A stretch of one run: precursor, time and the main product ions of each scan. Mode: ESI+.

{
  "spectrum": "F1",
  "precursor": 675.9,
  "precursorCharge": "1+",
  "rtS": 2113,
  "mz_values": [303.5, 321.4, 336.5, 337.4, 338.4, 338.7, 339.4],
  "intensity_values": [6.8, 8.3, 10.9, 3.9, 100.0, 5.7, 16.2]
}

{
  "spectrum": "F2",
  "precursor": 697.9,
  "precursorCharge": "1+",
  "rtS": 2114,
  "mz_values": [358.4, 360.4, 361.4, 384.4, 385.4, 440.5],
  "intensity_values": [11.2, 100.0, 19.9, 12.4, 3.8, 7.6]
}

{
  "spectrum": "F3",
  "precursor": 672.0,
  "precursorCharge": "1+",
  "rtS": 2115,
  "mz_values": [332.4, 333.3, 336.5, 360.4, 361.4, 573.5, 627.4, 652.7, 653.7, 670.0],
  "intensity_values": [28.7, 29.9, 12.6, 100.0, 44.9, 14.8, 12.9, 28.9, 11.5, 23.5]
}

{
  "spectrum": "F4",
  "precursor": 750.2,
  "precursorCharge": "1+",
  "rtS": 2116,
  "mz_values": [358.4, 413.3, 414.3, 537.6, 538.5, 625.6],
  "intensity_values": [4.0, 100.0, 13.6, 27.5, 11.9, 3.1]
}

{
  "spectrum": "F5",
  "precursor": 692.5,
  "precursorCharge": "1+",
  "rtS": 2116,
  "mz_values": [537.6, 538.6, 549.6, 550.6, 551.6, 552.5],
  "intensity_values": [11.3, 4.1, 42.3, 15.2, 100.0, 32.6]
}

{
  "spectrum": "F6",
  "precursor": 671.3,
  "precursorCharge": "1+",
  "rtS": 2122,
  "mz_values": [332.4, 332.7, 333.4, 360.4, 361.3, 465.3, 601.3, 652.7, 653.6, 669.5],
  "intensity_values": [40.2, 6.1, 11.1, 100.0, 16.9, 10.3, 18.4, 9.1, 5.9, 10.2]
}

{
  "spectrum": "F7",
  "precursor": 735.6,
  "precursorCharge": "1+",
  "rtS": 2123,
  "mz_values": [236.3, 397.3, 454.4, 455.4, 456.4, 472.5, 480.4, 481.4, 482.4, 498.4],
  "intensity_values": [16.4, 10.6, 100.0, 24.7, 20.9, 34.5, 72.1, 33.0, 10.6, 25.7]
}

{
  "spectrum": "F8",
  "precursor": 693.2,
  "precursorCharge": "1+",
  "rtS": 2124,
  "mz_values": [537.6, 538.6, 550.6, 551.5, 551.9, 552.5, 553.5],
  "intensity_values": [11.8, 4.3, 18.0, 100.0, 10.6, 35.1, 3.8]
}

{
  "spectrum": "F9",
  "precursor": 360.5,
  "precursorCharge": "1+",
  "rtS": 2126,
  "mz_values": [173.0, 217.1, 227.1, 263.2, 269.4, 305.2, 339.8, 341.4, 342.2, 342.8],
  "intensity_values": [3.5, 4.5, 10.8, 7.6, 8.3, 3.3, 20.1, 100.0, 32.1, 4.7]
}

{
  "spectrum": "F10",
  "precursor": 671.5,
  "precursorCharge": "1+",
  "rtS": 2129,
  "mz_values": [332.3, 360.4, 361.4, 465.3, 573.5, 601.2, 602.2, 652.8, 653.5, 669.5],
  "intensity_values": [40.9, 100.0, 16.2, 18.2, 9.4, 28.4, 12.9, 13.5, 7.3, 13.3]
}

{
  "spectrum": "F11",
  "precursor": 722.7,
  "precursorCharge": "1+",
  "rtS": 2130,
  "mz_values": [384.4, 385.3, 386.3, 401.2, 410.4, 412.5, 413.4, 466.4, 468.5, 720.6],
  "intensity_values": [18.6, 100.0, 20.2, 23.5, 32.2, 52.0, 31.4, 24.3, 33.0, 22.0]
}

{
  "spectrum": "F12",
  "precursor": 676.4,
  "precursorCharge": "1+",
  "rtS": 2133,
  "mz_values": [303.4, 321.4, 338.4, 339.4, 537.5],
  "intensity_values": [4.8, 5.1, 100.0, 23.3, 19.9]
}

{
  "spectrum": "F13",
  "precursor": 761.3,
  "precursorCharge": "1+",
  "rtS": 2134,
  "mz_values": [480.4, 481.4, 498.4, 499.5, 551.5, 673.6, 674.7, 692.9],
  "intensity_values": [100.0, 36.8, 28.6, 8.3, 3.5, 9.3, 3.8, 3.2]
}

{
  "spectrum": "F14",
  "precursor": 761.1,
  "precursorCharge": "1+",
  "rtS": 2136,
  "mz_values": [480.4, 481.4, 482.4, 498.4, 499.4, 673.6],
  "intensity_values": [100.0, 26.1, 6.7, 21.2, 10.3, 9.9]
}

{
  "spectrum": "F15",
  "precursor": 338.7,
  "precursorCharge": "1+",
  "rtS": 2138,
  "mz_values": [149.5, 163.4, 177.5, 205.4, 282.4, 303.4, 304.4, 321.4, 321.7, 322.3],
  "intensity_values": [4.4, 5.3, 4.3, 4.1, 4.5, 90.6, 18.5, 100.0, 4.3, 16.3]
}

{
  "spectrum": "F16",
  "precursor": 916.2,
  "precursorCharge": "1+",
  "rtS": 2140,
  "mz_values": [405.2, 645.4, 645.7, 646.4, 647.4, 673.4, 674.4],
  "intensity_values": [4.3, 100.0, 6.8, 29.2, 6.1, 49.7, 19.1]
}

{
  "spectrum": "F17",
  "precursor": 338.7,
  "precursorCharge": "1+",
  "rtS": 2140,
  "mz_values": [163.5, 219.4, 247.4, 268.4, 303.4, 303.7, 304.4, 321.4, 321.7, 322.4],
  "intensity_values": [5.1, 5.0, 5.2, 5.8, 97.9, 10.6, 19.6, 100.0, 8.2, 21.0]
}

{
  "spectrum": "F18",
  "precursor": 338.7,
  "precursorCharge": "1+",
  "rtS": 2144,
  "mz_values": [135.6, 149.5, 163.4, 226.4, 233.3, 254.4, 303.4, 304.4, 321.4, 322.4],
  "intensity_values": [5.0, 5.5, 5.5, 5.4, 5.3, 5.5, 99.7, 17.3, 100.0, 23.8]
}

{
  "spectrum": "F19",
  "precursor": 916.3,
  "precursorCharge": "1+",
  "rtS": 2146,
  "mz_values": [405.1, 483.4, 645.4, 646.4, 647.4, 673.5, 674.4, 675.4],
  "intensity_values": [5.0, 3.4, 100.0, 37.9, 5.4, 50.5, 18.5, 6.2]
}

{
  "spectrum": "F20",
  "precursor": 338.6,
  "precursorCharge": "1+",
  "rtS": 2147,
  "mz_values": [135.6, 163.4, 205.4, 254.4, 268.4, 282.4, 303.4, 304.4, 321.4, 322.4],
  "intensity_values": [4.6, 5.1, 4.2, 5.1, 4.8, 5.3, 100.0, 14.6, 98.6, 20.1]
}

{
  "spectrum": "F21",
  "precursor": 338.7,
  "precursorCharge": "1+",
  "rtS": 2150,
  "mz_values": [149.5, 163.5, 233.4, 240.3, 254.4, 268.4, 303.4, 304.4, 321.4, 322.4],
  "intensity_values": [5.7, 4.6, 5.3, 4.6, 4.5, 4.4, 84.3, 15.1, 100.0, 16.8]
}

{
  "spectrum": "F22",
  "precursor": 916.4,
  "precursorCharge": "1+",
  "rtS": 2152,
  "mz_values": [645.4, 646.4, 647.4, 673.5, 674.4],
  "intensity_values": [100.0, 31.9, 6.4, 46.2, 14.9]
}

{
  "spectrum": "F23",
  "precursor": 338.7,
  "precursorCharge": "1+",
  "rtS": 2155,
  "mz_values": [149.5, 212.3, 240.4, 247.4, 254.4, 268.4, 303.4, 304.4, 321.4, 322.3],
  "intensity_values": [6.0, 4.5, 5.2, 5.3, 5.0, 6.2, 92.5, 15.3, 100.0, 13.6]
}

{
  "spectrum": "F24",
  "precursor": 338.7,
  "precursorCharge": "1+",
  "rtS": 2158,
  "mz_values": [135.5, 163.5, 177.4, 205.4, 240.4, 282.3, 303.4, 304.4, 321.4, 322.4],
  "intensity_values": [4.6, 6.2, 4.3, 5.2, 6.5, 4.2, 85.9, 21.3, 100.0, 18.0]
}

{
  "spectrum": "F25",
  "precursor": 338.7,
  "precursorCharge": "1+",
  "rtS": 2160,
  "mz_values": [149.5, 177.5, 205.4, 240.4, 254.4, 282.4, 303.4, 304.4, 321.4, 322.4],
  "intensity_values": [4.8, 4.2, 4.7, 4.3, 5.1, 5.1, 87.4, 23.6, 100.0, 23.0]
}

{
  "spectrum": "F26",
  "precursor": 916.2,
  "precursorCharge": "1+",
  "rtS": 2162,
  "mz_values": [405.2, 645.4, 646.3, 647.4, 673.5, 674.4, 675.4],
  "intensity_values": [3.9, 100.0, 27.7, 6.4, 42.1, 16.2, 3.2]
}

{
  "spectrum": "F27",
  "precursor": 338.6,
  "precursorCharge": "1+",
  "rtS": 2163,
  "mz_values": [149.5, 163.5, 177.4, 240.4, 268.4, 282.4, 303.4, 304.4, 321.4, 322.4],
  "intensity_values": [4.3, 4.2, 5.9, 4.7, 5.6, 4.9, 100.0, 21.4, 93.9, 13.7]
}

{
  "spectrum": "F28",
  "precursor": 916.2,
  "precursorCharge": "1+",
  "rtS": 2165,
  "mz_values": [405.2, 645.4, 646.4, 647.4, 673.5, 674.4, 675.5],
  "intensity_values": [3.6, 100.0, 34.7, 8.0, 46.5, 15.6, 3.8]
}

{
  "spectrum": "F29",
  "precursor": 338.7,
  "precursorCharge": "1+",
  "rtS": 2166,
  "mz_values": [163.5, 177.4, 219.3, 247.4, 254.5, 268.3, 303.4, 304.4, 321.4, 322.4],
  "intensity_values": [5.0, 5.3, 4.7, 5.3, 4.7, 5.1, 94.8, 21.9, 100.0, 16.8]
}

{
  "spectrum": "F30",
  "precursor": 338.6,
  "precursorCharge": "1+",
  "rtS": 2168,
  "mz_values": [149.5, 191.4, 233.4, 247.3, 254.3, 282.4, 303.4, 304.4, 321.4, 322.4],
  "intensity_values": [6.9, 5.0, 4.3, 4.7, 5.7, 4.4, 89.7, 17.0, 100.0, 18.8]
}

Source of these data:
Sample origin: Actinobacteria
Mass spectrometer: amaZon ETD
Study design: Extracts of marine actinomycete strains from a culture library were grown in IPS-2 medium and extracted with ethyl acetate or butanol for metabolomic profiling. The design compares strains and extraction solvents, with no replicates.
Preparation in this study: 1 L cultures in IPS-2 medium extracted with EtOAc or BuOH; 100 ug analysed by LC-MS/MS on amaZon ETD ion trap.
Method: amaZon ETD ion trap
Strain: CNT335
Extract: butanol
Medium: IPS-2
Title: actinomycete CNQ796, CNQ027, CNP993, CNP994, CNT335, CNX449, CNX657 extracts
Repository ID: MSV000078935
